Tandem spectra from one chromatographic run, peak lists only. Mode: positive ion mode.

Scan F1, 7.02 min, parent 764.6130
mz,intensity
184.073,11
579.535,75
623.541,16
764.607,100

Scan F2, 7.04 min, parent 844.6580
mz,intensity
184.073,15
786.602,100

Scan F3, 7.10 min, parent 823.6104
mz,intensity
184.073,85
185.075,12
607.565,4
640.535,14
651.532,8
682.580,6
764.532,20
775.523,11
812.616,100
813.617,5

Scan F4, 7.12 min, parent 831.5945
mz,intensity
184.073,9
528.349,2
629.568,2
678.491,2
689.461,2
772.620,3
773.626,28
802.629,2
812.617,2
831.588,100

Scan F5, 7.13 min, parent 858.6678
mz,intensity
184.073,8
653.551,5
675.532,40
799.526,54
800.620,100

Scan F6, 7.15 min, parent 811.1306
mz,intensity
184.072,100
185.075,6
762.609,19
763.609,11
784.578,11
785.570,5
785.599,8

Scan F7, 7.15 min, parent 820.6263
mz,intensity
184.073,19
762.604,100
820.630,95

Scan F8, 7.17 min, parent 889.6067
mz,intensity
184.073,22
219.174,51
362.176,10
524.276,12
686.378,20
742.445,15
743.452,21
799.517,100
802.624,27
807.640,46

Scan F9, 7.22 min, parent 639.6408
mz,intensity
88.112,28
264.270,5
510.181,3
516.527,1
534.518,19
552.535,9
604.534,2
622.310,8
639.637,100

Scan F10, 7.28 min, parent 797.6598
mz,intensity
184.073,62
185.075,7
788.620,100
789.622,96

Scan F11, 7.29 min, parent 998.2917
mz,intensity
281.050,5
355.068,14
371.100,15
429.089,10
445.123,10
503.107,7
579.534,12
720.554,14
963.244,5
998.294,100

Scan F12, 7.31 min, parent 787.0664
mz,intensity
184.072,100
185.075,17
768.643,5

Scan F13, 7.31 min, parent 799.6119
mz,intensity
184.073,42
627.534,7
751.527,12
788.616,100
789.611,7

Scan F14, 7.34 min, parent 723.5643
mz,intensity
580.536,29
581.540,22
582.545,100
723.565,84

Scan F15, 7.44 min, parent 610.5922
mz,intensity
59.062,11
264.265,1
281.053,2
295.237,2
313.279,1
369.347,1
400.985,2
575.482,5
593.501,3
610.589,100

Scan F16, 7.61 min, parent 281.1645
mz,intensity
121.028,5
149.022,53
150.026,86
151.028,100
205.083,5
206.087,6
207.092,21
281.168,27

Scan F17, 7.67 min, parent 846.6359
mz,intensity
184.073,20
787.673,7
788.600,5
788.674,100
846.644,99

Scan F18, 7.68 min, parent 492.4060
mz,intensity
102.128,100
149.021,17
355.015,7
369.012,5
391.296,19
475.195,6
492.410,72

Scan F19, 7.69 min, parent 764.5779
mz,intensity
101.105,1
102.127,7
184.071,1
495.254,1
551.333,2
579.534,16
607.390,4
623.572,1
663.457,12
764.573,100

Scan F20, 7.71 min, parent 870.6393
mz,intensity
184.074,3
665.596,1
687.579,1
751.567,2
809.678,2
810.657,32
811.562,16
812.619,17
814.635,2
870.645,100

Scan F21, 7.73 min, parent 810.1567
mz,intensity
184.073,10
626.584,74
627.589,31
750.574,100
751.577,76

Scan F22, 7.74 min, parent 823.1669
mz,intensity
626.577,6
627.584,5
750.574,11
751.556,6
751.587,9
776.580,13
777.590,9
809.643,100
810.653,75
823.157,47

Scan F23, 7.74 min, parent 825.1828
mz,intensity
184.072,100
185.075,6
653.603,8
766.550,9
776.595,16
777.603,12
809.657,6
810.660,7
813.687,87
814.689,79

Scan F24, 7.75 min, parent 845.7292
mz,intensity
184.072,12
787.669,100
845.721,27

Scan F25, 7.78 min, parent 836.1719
mz,intensity
652.601,72
653.603,54
776.596,98
777.597,100
836.168,11

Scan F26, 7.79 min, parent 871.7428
mz,intensity
184.072,14
813.687,100
871.736,37

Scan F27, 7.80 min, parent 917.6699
mz,intensity
184.072,2
652.605,3
776.596,8
816.652,20
835.670,46
917.674,100

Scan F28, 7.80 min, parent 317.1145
mz,intensity
128.956,2
137.096,4
193.056,2
256.965,24
258.255,4
264.239,1
282.247,11
299.158,1
300.198,3
317.115,100

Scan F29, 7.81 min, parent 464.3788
mz,intensity
74.097,51
186.222,4
343.024,3
413.821,19
429.076,6
431.091,9
447.132,6
464.379,100

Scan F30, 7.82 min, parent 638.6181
mz,intensity
338.280,7
341.305,7
509.193,8
565.238,7
603.522,34
620.598,26
620.637,5
621.313,38
621.545,9
638.612,100

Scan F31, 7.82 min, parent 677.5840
mz,intensity
59.061,6
558.162,5
579.542,63
616.182,8
617.182,100
677.584,51

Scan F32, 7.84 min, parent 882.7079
mz,intensity
184.073,7
822.629,9
823.566,8
824.538,4
824.656,100
882.699,47

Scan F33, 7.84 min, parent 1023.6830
mz,intensity
199.132,43
219.173,2
632.506,4
835.666,10
850.594,3
876.570,3
978.670,3
1006.617,3
1006.662,7
1023.684,100

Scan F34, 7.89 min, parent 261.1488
mz,intensity
98.977,75
139.999,39
141.006,43
159.996,66
177.067,26
200.035,37
220.070,29
220.147,29
244.115,10
261.147,100

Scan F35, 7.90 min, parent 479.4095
mz,intensity
88.112,100
89.115,20

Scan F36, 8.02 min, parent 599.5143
mz,intensity
59.062,16
231.099,23
510.367,1
510.413,13
564.501,1
581.544,2
597.527,2
599.513,100

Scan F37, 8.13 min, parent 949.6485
mz,intensity
199.074,2
219.173,24
255.137,10
311.200,8
714.452,2
764.428,6
820.493,12
876.552,23
932.614,22
949.648,100

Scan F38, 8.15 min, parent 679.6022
mz,intensity
59.061,100
262.251,6
369.347,6
370.357,5
581.534,12
602.575,8
603.587,8
619.191,9
662.461,8
677.510,5

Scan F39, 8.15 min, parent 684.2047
mz,intensity
221.085,3
281.051,3
295.103,1
341.018,9
355.069,9
429.090,19
475.007,1
638.160,1
643.308,1
684.203,100

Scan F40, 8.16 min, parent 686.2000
mz,intensity
149.023,25
167.034,7
205.084,8
261.148,5
279.159,36
391.283,100
408.315,5
431.086,8
686.204,66

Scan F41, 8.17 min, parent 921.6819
mz,intensity
301.141,10
642.577,13
643.526,100
820.670,7
839.691,9
859.661,5
921.693,74

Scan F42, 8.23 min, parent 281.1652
mz,intensity
149.023,44
150.026,72
151.028,100
206.090,8
207.092,17
281.165,23

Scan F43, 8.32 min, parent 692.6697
mz,intensity
59.061,6
301.142,27
302.145,19
413.265,55
414.269,100
692.663,68

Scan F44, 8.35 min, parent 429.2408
mz,intensity
88.112,2
163.110,2
165.089,28
191.103,4
201.131,3
205.124,3
219.140,2
401.342,3
411.365,6
429.244,100

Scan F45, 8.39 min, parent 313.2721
mz,intensity
91.054,89
149.022,100
205.086,32
226.991,5
245.229,5
269.035,5
313.272,12

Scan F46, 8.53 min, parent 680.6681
mz,intensity
59.063,11
495.262,6
551.327,9
604.607,3
607.394,12
663.456,45
680.669,100

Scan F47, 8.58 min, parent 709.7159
mz,intensity
88.113,19
430.238,4
431.237,3
431.258,3
604.587,10
604.621,4
622.607,4
647.823,6
664.447,3
709.718,100

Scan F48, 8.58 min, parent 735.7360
mz,intensity
88.113,19
184.074,2
369.351,2
612.606,1
630.619,15
648.625,12
718.522,3
735.736,100

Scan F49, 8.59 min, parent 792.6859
mz,intensity
88.113,8
310.309,9
385.271,4
493.387,14
519.401,3
577.509,3
603.530,6
603.562,3
641.550,5
792.679,100

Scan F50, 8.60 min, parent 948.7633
mz,intensity
670.609,100
948.756,63

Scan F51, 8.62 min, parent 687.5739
mz,intensity
149.022,10
150.027,3
167.032,2
279.160,7
280.163,6
319.228,7
369.350,38
391.285,16
392.288,24
687.578,100

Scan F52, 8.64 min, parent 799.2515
mz,intensity
59.062,6
149.022,7
167.035,3
184.073,2
391.285,30
392.288,27
635.600,3
737.456,5
740.554,2
799.251,100

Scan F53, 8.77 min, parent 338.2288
mz,intensity
59.062,100
60.064,16
60.082,25
149.023,4
256.260,5
256.275,6
280.102,6
321.256,7
321.321,8

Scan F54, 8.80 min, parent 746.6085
mz,intensity
184.068,4
243.216,4
369.351,100
370.365,6
711.565,7
729.569,9
746.617,99

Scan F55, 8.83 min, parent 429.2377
mz,intensity
149.096,5
163.111,12
165.090,64
177.089,7
191.104,9
205.121,12
219.136,8
401.339,7
411.365,7
429.242,100

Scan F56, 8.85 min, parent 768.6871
mz,intensity
88.112,7
184.073,2
467.376,10
495.406,8
579.538,12
627.547,2
708.828,1
709.521,1
766.211,1
768.682,100

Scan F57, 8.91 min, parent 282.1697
mz,intensity
88.112,5
149.022,32
150.026,56
151.027,100
152.030,71
180.976,17
206.090,6
207.089,11
208.092,19
282.167,47

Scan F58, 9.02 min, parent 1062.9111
mz,intensity
282.277,11
310.309,13
311.310,6
413.272,8
638.564,18
665.582,6
666.588,13
672.630,87
1045.843,100
1062.897,84

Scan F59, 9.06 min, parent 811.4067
mz,intensity
184.073,3
709.382,27
811.409,100

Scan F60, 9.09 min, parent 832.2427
mz,intensity
184.071,3
221.081,3
281.050,5
355.070,17
369.352,2
429.091,3
503.108,3
649.515,3
773.511,5
832.243,100

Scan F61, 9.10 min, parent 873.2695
mz,intensity
59.062,4
184.072,3
268.978,3
771.263,1
786.599,21
813.262,1
813.445,1
873.272,100

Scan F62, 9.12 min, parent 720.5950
mz,intensity
317.213,4
335.217,5
369.351,58
579.532,26
616.183,5
674.244,3
685.562,3
703.565,4
720.588,100

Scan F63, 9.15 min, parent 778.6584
mz,intensity
221.048,13
237.044,4
473.333,22
491.339,6
725.618,8
743.622,100
761.637,15
778.662,95

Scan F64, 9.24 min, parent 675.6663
mz,intensity
360.352,29
640.630,100
675.667,13

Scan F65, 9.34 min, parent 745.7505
mz,intensity
88.078,5
88.113,54
384.363,3
685.619,2
745.743,100

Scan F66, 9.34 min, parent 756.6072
mz,intensity
337.239,14
416.315,1
696.583,27
756.607,100

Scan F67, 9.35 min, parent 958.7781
mz,intensity
301.140,25
680.622,100
958.778,43

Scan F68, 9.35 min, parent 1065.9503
mz,intensity
149.024,8
279.160,7
360.354,4
391.285,100
640.630,72
658.639,4
675.666,30
1048.841,4
1048.884,5
1065.944,49

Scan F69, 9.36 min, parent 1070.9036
mz,intensity
413.266,67
680.621,71
1070.899,100

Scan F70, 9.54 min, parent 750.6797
mz,intensity
88.112,32
507.437,1
549.475,3
709.379,1
715.596,3
733.609,3
733.778,2
750.677,100

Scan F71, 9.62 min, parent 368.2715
mz,intensity
88.112,100
89.115,48
90.120,6
199.965,5
266.974,5
323.321,6
368.267,50

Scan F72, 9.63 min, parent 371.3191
mz,intensity
59.063,9
88.113,6
111.043,5
129.053,17
164.958,5
166.951,34
259.191,9
266.979,10
268.977,100
355.222,5

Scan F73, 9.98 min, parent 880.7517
mz,intensity
197.079,77
264.270,12
535.473,75
558.566,14
609.477,9
621.490,13
713.557,9
845.708,14
862.801,100
863.696,89

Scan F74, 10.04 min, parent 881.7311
mz,intensity
149.131,2
197.080,14
198.079,1
237.115,2
740.545,2
846.667,2
846.716,1
863.825,4
864.697,19
881.722,100

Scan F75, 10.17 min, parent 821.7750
mz,intensity
521.457,17
522.460,29
523.471,14
524.475,25
547.472,46
548.475,84
549.488,59
550.491,100
575.505,23
576.507,53

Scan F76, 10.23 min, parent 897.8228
mz,intensity
550.493,16
575.506,65
576.510,100
577.521,49
578.525,79
598.495,26
600.510,25
623.507,25
624.510,57
880.752,72

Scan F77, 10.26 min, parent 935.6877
mz,intensity
264.269,5
589.518,35
590.522,58
613.612,6
636.507,8
650.523,10
877.726,100
917.853,68
918.764,20
935.685,44

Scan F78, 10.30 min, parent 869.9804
mz,intensity
563.495,8
573.489,25
575.510,8
577.548,9
597.491,7
599.489,10
782.568,100
782.617,9
811.581,11
811.642,6

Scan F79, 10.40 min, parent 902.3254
mz,intensity
578.517,12
579.526,15
580.532,12
597.864,48
601.515,12
602.523,24
603.527,13
604.539,12
613.893,21
902.327,100

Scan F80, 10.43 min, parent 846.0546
mz,intensity
264.260,9
369.340,8
369.360,13
547.490,16
549.468,8
573.504,10
574.502,14
575.506,8
758.572,100
828.701,7

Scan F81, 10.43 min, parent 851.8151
mz,intensity
550.494,26
551.495,52
552.500,46
553.509,17
554.513,14
576.509,48
577.512,94
578.516,100
579.527,49
580.532,42

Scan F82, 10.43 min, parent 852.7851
mz,intensity
551.498,6
552.496,10
553.506,7
576.517,5
577.511,12
578.514,21
579.516,19
580.531,9
581.533,6
852.787,100

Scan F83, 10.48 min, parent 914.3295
mz,intensity
608.863,7
609.869,50
610.875,54
611.881,45
612.888,30
613.894,14
614.895,2
914.331,100

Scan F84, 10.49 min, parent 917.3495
mz,intensity
611.882,27
612.886,90
613.893,70
614.899,20
914.421,4
917.349,100

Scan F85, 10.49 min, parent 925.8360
mz,intensity
313.255,11
577.521,70
578.524,100
603.536,21
604.540,38
625.522,17
626.524,37
651.537,16
652.541,35
908.783,44

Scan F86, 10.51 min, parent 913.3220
mz,intensity
607.853,3
608.862,24
609.869,28
610.875,23
611.882,17
612.885,10
613.892,5
913.325,100

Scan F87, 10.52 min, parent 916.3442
mz,intensity
610.875,10
611.880,61
612.887,58
613.893,31
614.896,4
916.342,100

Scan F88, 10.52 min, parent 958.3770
mz,intensity
59.062,4
88.114,1
102.129,2
610.891,1
611.881,1
612.891,3
675.522,1
898.312,1
955.359,1
958.379,100

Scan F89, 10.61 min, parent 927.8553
mz,intensity
577.521,23
578.525,36
603.537,56
604.540,100
606.554,18
627.536,39
628.541,83
653.548,16
654.556,37
910.801,79

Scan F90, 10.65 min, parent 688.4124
mz,intensity
149.023,7
369.353,100
393.292,5

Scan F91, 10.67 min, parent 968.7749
mz,intensity
149.023,15
205.085,22
279.160,100
296.186,5
369.352,73
690.623,64
883.770,10
908.779,22

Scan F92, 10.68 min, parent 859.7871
mz,intensity
577.516,49
603.537,27
842.794,2
859.776,100

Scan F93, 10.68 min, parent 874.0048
mz,intensity
574.486,94
575.503,65
576.505,100
600.505,60
601.532,34
602.518,54
602.546,27
786.593,55
786.622,32
856.751,20

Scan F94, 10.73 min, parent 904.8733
mz,intensity
579.525,14
602.524,17
603.532,46
604.539,91
605.543,100
606.554,17
607.558,20
630.555,15
631.559,19
887.799,19

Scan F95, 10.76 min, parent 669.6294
mz,intensity
369.352,24
370.355,83
371.359,100
372.362,49
669.629,70

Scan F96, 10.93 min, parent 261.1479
mz,intensity
98.976,69
98.985,38
140.001,18
152.108,12
158.995,32
159.123,6
201.056,100
219.120,15
220.067,30
244.141,8

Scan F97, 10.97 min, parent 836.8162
mz,intensity
537.524,85
563.539,100
565.557,12
577.521,19
591.575,5
819.787,21
836.808,86

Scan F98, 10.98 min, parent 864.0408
mz,intensity
563.540,44
564.541,100
565.553,6
566.562,13
578.528,7
589.554,13
590.557,28
592.572,9
604.540,14
846.795,20

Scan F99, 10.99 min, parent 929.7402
mz,intensity
602.522,4
603.532,3
604.538,1
629.549,4
630.559,7
632.558,1
632.581,2
871.773,33
912.795,2
929.733,100

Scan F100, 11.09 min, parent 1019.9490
mz,intensity
369.352,11
937.820,100
1019.952,36

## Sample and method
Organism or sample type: Mus musculus
Strain: C57BL/6
Treatment: control diet
Material: plasma
Time: 24 weeks of age
Data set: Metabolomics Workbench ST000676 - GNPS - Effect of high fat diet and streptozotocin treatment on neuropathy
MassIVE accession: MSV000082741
